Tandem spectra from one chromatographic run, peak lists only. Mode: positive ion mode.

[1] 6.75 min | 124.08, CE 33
107.01,100 / 123.91,58 / 67.89,5

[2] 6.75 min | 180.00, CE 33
163.08,100 / 133.00,53 / 134.04,40 / 132.09,17 / 162.25,14 /
135.01,12 / 161.23,6 / 151.03,5 / 146.88,5

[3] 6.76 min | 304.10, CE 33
286.90,100 / 199.09,19 / 285.81,7

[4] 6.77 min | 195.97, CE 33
163.88,100

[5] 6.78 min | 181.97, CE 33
133.99,100 / 132.96,47 / 135.08,37 / 163.99,8 / 162.93,5 /
148.93,5 / 136.10,5

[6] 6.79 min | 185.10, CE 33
167.07,100 / 168.06,47 / 166.07,34 / 110.06,23 / 139.01,15 /
148.97,13 / 157.10,11 / 137.88,7 / 153.00,5 / 152.04,5

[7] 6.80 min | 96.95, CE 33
96.94,100 / 78.91,2

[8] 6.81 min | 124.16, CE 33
106.85,100 / 124.01,56 / 67.88,5

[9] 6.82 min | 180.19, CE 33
134.00,100 / 163.00,75 / 133.05,74 / 135.01,21 / 132.02,11 /
161.94,11 / 161.01,7

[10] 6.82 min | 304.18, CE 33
286.88,100 / 199.12,17

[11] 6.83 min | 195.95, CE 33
163.96,100 / 163.25,19 / 177.14,5 / 181.75,5 / 178.08,5

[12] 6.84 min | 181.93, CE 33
134.07,100 / 133.12,47 / 135.05,34 / 164.04,10 / 148.92,6 /
163.08,6 / 136.07,5

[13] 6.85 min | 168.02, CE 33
149.90,100 / 150.92,61 / 121.01,58 / 122.01,47 / 148.98,38 /
134.87,35 / 140.01,18 / 138.91,13 / 122.97,6 / 168.02,5

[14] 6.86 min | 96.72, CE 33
96.91,100 / 78.93,4 / 68.93,1

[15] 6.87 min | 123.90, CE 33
106.86,100 / 123.92,73 / 67.74,7

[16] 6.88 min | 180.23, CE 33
133.96,100 / 132.95,76 / 162.99,75 / 135.07,23 / 161.92,9 /
132.04,8 / 161.01,7

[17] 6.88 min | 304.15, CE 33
286.85,100 / 199.14,17

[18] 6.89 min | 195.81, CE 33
163.92,100 / 163.08,29 / 177.09,11 / 177.97,9 / 179.02,6 /
181.63,6

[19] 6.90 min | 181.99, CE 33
133.93,100 / 133.00,51 / 134.94,40 / 163.92,10 / 163.14,7 /
136.09,5

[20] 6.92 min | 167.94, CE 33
149.88,100 / 120.97,58 / 150.87,57 / 148.94,40 / 121.92,35 /
139.99,14 / 138.99,14 / 134.88,12 / 123.08,5

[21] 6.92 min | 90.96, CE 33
90.94,100 / 72.90,11 / 61.93,2 / 60.90,1 / 72.00,1

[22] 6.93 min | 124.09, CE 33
107.06,100 / 124.00,62 / 67.89,6 / 106.04,4

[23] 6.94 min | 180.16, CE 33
134.01,100 / 163.05,86 / 132.96,76 / 134.95,26 / 162.05,12 /
132.06,10 / 161.07,8 / 150.97,5 / 122.98,4

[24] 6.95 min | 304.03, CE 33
287.02,100 / 199.05,29 / 286.38,24

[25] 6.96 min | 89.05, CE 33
88.94,100 / 60.76,20

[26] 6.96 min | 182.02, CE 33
134.03,100 / 133.01,48 / 135.06,39 / 164.00,13 / 136.01,5 /
163.10,5

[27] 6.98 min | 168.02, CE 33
149.95,100 / 151.01,38 / 120.99,37 / 149.06,28 / 121.98,25 /
139.96,9 / 138.94,9 / 134.85,4

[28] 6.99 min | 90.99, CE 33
90.83,100 / 72.88,11 / 61.93,3 / 62.92,1 / 60.96,1

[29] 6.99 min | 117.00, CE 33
83.89,100 / 117.08,56 / 98.86,23 / 84.84,16 / 60.89,14 /
99.95,7 / 87.95,6 / 97.84,6 / 73.98,5 / 88.89,4

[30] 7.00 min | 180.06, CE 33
163.06,100 / 133.99,92 / 132.88,80 / 135.00,23 / 161.97,14 /
160.95,13 / 131.86,9 / 151.00,5

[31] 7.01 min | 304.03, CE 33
286.91,100 / 199.19,18

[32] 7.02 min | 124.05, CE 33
106.91,100 / 123.88,64 / 67.90,6

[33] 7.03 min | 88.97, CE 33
88.99,100 / 60.76,18

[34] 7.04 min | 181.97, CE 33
134.02,100 / 132.97,51 / 135.07,38 / 163.97,16 / 163.17,7 /
135.98,5

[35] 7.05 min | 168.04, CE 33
149.93,100 / 150.95,88 / 120.95,57 / 149.11,53 / 122.02,49 /
140.15,18 / 138.98,13 / 122.93,9 / 131.04,8 / 168.02,6

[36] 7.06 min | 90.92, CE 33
90.91,100 / 72.98,15 / 60.85,2 / 61.81,2

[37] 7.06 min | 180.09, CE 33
162.98,100 / 134.06,91 / 133.07,72 / 135.06,22 / 162.07,16 /
132.08,14 / 160.99,11 / 150.90,6 / 122.95,4

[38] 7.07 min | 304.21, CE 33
286.88,100 / 199.04,20

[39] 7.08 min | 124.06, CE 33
106.81,100 / 123.92,65 / 67.79,7

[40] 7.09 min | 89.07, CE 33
88.84,100 / 60.91,18

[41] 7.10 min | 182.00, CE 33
134.01,100 / 132.97,53 / 135.05,38 / 163.90,16 / 163.17,9 /
135.99,6

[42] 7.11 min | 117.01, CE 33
83.85,100 / 116.94,54 / 99.01,28 / 60.89,23 / 84.88,16 /
98.05,11 / 99.89,8 / 87.98,8 / 88.99,6 / 73.82,6

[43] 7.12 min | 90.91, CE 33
90.85,100 / 72.89,14 / 61.87,2 / 60.78,2

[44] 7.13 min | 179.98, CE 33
163.02,100 / 132.95,59 / 134.06,41 / 161.97,16 / 131.86,14 /
160.98,12 / 135.03,11 / 151.00,8 / 123.03,4

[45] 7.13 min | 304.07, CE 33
287.02,100 / 199.11,22 / 286.30,12

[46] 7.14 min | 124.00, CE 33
106.86,100 / 123.93,61 / 67.81,7 / 106.13,7

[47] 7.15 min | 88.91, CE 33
88.86,100 / 60.84,18

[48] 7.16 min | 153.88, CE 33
135.86,100 / 135.15,27 / 124.99,6 / 108.93,6 / 106.99,6 /
94.91,4 / 153.88,4

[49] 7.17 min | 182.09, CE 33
134.05,100 / 133.01,49 / 135.05,40 / 163.88,21 / 136.09,6 /
163.02,6 / 164.90,4

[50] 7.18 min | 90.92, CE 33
90.89,100 / 72.94,17 / 61.76,2 / 60.82,2 / 62.97,1

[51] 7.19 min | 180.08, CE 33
163.04,100 / 134.02,75 / 132.91,67 / 134.93,22 / 161.91,17 /
131.85,11 / 160.96,9 / 151.00,7

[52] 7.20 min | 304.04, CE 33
286.84,100 / 199.02,17 / 286.04,6

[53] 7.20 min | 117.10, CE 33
83.87,100 / 116.89,46 / 60.81,34 / 98.92,28 / 84.96,12 /
97.92,9 / 99.98,9 / 87.95,9 / 71.89,6 / 73.84,6

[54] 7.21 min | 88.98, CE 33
89.02,100 / 60.89,17

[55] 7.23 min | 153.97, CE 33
135.99,100 / 135.07,21 / 107.03,6 / 124.94,5 / 153.99,4 /
137.03,4

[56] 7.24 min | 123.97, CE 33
107.01,100 / 123.97,78 / 67.80,6 / 105.96,4 / 94.87,4

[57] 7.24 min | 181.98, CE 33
134.08,100 / 133.06,53 / 135.03,42 / 163.90,22 / 136.03,7 /
162.97,6

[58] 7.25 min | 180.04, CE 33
163.06,100 / 133.96,63 / 132.92,58 / 135.04,18 / 161.99,15 /
161.00,12 / 132.02,10 / 151.11,6 / 123.07,4

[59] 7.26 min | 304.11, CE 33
286.79,100 / 199.10,18 / 286.05,7

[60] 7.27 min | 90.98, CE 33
90.87,100 / 72.95,14 / 61.93,2 / 60.91,1

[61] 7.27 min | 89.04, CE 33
88.83,100 / 60.84,18

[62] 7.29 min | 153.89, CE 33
135.89,100 / 135.12,25 / 109.02,5 / 106.85,5 / 125.02,5

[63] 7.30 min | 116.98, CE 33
83.95,100 / 116.85,48 / 99.00,24 / 60.89,23 / 84.94,11 /
98.14,11 / 87.98,9 / 99.98,6 / 73.86,6

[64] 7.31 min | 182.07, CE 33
134.04,100 / 132.98,46 / 135.00,36 / 163.93,19 / 163.18,7 /
136.02,6 / 165.09,4

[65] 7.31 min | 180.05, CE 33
162.99,100 / 134.08,65 / 133.03,61 / 135.12,18 / 162.01,14 /
132.06,11 / 160.97,10 / 150.95,6 / 123.02,5

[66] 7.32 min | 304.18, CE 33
286.80,100 / 199.05,16

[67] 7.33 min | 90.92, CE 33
90.79,100 / 72.96,19 / 61.89,2 / 60.94,1

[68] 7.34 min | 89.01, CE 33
88.85,100 / 60.84,18

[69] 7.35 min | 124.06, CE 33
107.00,100 / 123.91,64 / 67.79,6 / 106.01,5

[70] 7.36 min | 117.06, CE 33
83.86,100 / 116.98,49 / 60.90,33 / 98.96,26 / 84.99,13 /
98.02,12 / 99.86,8 / 88.00,8 / 73.84,7 / 71.93,7

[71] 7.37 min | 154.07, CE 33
135.91,100 / 135.18,24 / 124.92,6 / 107.06,6 / 108.94,5 /
136.98,5

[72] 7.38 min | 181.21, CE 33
134.00,100 / 132.95,61 / 134.95,38 / 163.01,29 / 162.00,6 /
164.02,5

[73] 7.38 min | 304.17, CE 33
286.86,100 / 199.14,17

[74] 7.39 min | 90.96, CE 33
90.79,100 / 72.89,13 / 61.90,2 / 60.92,1

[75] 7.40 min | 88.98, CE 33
88.82,100 / 60.80,16

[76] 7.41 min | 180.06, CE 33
163.05,100 / 133.96,90 / 132.91,79 / 135.08,28 / 161.93,20 /
160.86,14 / 131.98,12 / 151.02,6 / 180.07,5 / 123.08,4

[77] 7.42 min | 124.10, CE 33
106.92,100 / 123.87,54 / 67.93,6

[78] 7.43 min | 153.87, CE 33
135.80,100 / 135.13,27 / 125.00,5 / 153.98,5 / 106.86,5 /
108.89,4

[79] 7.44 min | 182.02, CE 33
134.03,100 / 133.01,46 / 135.05,38 / 163.93,21 / 163.21,10 /
136.00,6

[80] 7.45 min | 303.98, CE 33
286.75,100 / 199.04,22

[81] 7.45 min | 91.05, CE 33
90.86,100 / 72.87,11 / 61.83,2

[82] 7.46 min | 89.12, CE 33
88.87,100 / 60.93,18

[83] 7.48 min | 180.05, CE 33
163.09,100 / 134.05,83 / 133.09,76 / 135.05,22 / 162.01,18 /
161.04,14 / 131.99,11 / 150.96,7

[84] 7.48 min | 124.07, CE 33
106.85,100 / 123.97,65 / 67.75,7

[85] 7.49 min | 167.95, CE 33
149.96,100 / 150.94,85 / 121.09,54 / 148.99,44 / 121.95,30 /
140.04,18 / 138.91,18 / 122.95,8 / 131.04,6 / 167.81,5

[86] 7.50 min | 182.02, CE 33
133.97,100 / 133.00,57 / 135.04,42 / 163.98,20 / 163.19,7 /
135.99,6 / 165.00,5

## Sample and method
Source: Nicotiana tabacum
Material: leaf
Method: LC-MS positive ion mode, Thermo LTQ
Strain: White Burley
Project: M-CMV infected Nicotiana tabacum
